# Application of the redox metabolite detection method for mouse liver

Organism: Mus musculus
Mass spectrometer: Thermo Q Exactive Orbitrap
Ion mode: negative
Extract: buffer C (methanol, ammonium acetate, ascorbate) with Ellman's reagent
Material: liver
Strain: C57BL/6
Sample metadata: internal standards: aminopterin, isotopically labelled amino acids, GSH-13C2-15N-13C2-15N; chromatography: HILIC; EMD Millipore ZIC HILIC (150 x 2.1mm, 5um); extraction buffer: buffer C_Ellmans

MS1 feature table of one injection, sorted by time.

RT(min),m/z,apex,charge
6.24,274.000,1.6e5,-
6.24,398.957,1.5e5,-
6.24,242.982,1.3e5,-
6.24,232.974,1.3e5,-
6.24,227.005,1.2e5,-
6.24,228.013,1.0e5,-
6.24,461.983,9.8e4,-
6.24,432.921,8.4e4,-
6.30,236.005,1.3e5,-
6.30,317.019,1.2e5,-
6.30,338.073,8.9e4,-
6.32,146.046,4.0e5,-
6.32,172.025,8.3e4,-
6.35,173.057,1.1e5,-
6.35,228.993,5.0e4,-
6.35,255.019,4.4e4,-
6.37,520.963,2.7e5,-
6.37,260.993,2.1e5,1
6.37,426.937,2.0e5,-
6.37,362.993,1.4e5,-
6.37,275.013,1.2e5,-
6.37,350.976,1.2e5,-
6.37,276.988,1.0e5,-
6.37,531.943,8.5e4,-
6.37,275.979,7.1e4,-
6.37,481.972,6.0e4,-
6.37,586.993,5.8e4,-
6.37,321.985,5.8e4,-
6.37,461.982,4.4e4,-
6.37,189.041,4.8e5,1
6.37,790.942,2.1e5,-
6.37,99.009,2.1e5,-
6.37,119.035,2.1e5,-
6.37,142.999,1.6e5,-
6.37,130.051,6.1e4,-
6.40,254.015,5.8e5,-
6.40,111.009,2.5e5,-
6.40,226.997,1.6e5,-
6.40,161.009,1.6e5,-
6.40,359.002,7.2e4,-
6.40,137.036,6.5e4,-
6.40,295.885,5.1e4,-
6.40,198.954,5.0e4,-
6.40,154.947,4.8e4,-
6.40,93.001,4.0e4,-
6.42,166.054,2.4e5,-
6.42,131.035,1.4e5,-
6.42,123.009,3.9e4,-
6.45,99.009,2.0e5,-
6.45,185.112,1.5e5,-
6.45,194.991,4.8e4,-
6.47,216.099,1.3e5,-
6.47,154.051,5.6e4,-
6.50,661.122,5.0e4,-
6.50,220.147,4.1e4,-
6.52,260.993,2.9e5,1
6.52,229.987,2.8e5,1
6.52,364.991,2.4e5,1
6.52,350.976,1.9e5,1
6.52,416.947,1.8e5,1
6.52,426.937,1.8e5,1
6.52,586.993,1.7e5,1
6.52,276.988,1.3e5,-
6.52,321.985,9.8e4,-
6.52,275.979,9.6e4,-
6.52,303.974,8.5e4,-
6.52,273.976,8.1e4,-
6.52,531.943,6.3e4,-
6.52,398.956,5.9e4,-
6.52,261.980,5.8e4,-
6.52,277.996,5.5e4,-
6.52,343.968,4.6e4,-
6.52,481.972,4.4e4,-
6.52,520.963,4.0e4,-
6.52,138.986,4.3e5,-
6.52,151.026,4.2e5,-
6.52,169.992,3.7e5,-
6.52,136.040,1.3e5,-
6.52,155.000,1.2e5,-
6.52,255.032,8.3e4,3
6.52,155.993,7.6e4,-
6.52,196.979,5.0e4,-
6.52,193.008,4.1e4,-
6.52,432.921,3.8e4,-
6.55,155.046,5.6e5,1
6.55,417.572,2.5e5,-
6.55,185.022,6.8e4,-
6.55,156.943,3.8e4,-
6.57,344.036,7.2e4,-
6.57,242.078,5.6e4,-
6.57,258.044,4.0e4,-
6.57,127.076,4.0e4,-
6.59,221.067,6.6e4,-
6.60,254.698,2.4e5,-
6.60,586.994,1.5e5,-
6.60,836.156,8.9e4,-
6.60,418.073,6.7e4,-
6.60,194.082,4.2e4,-
6.60,315.023,4.0e4,-
6.62,135.045,5.3e4,-
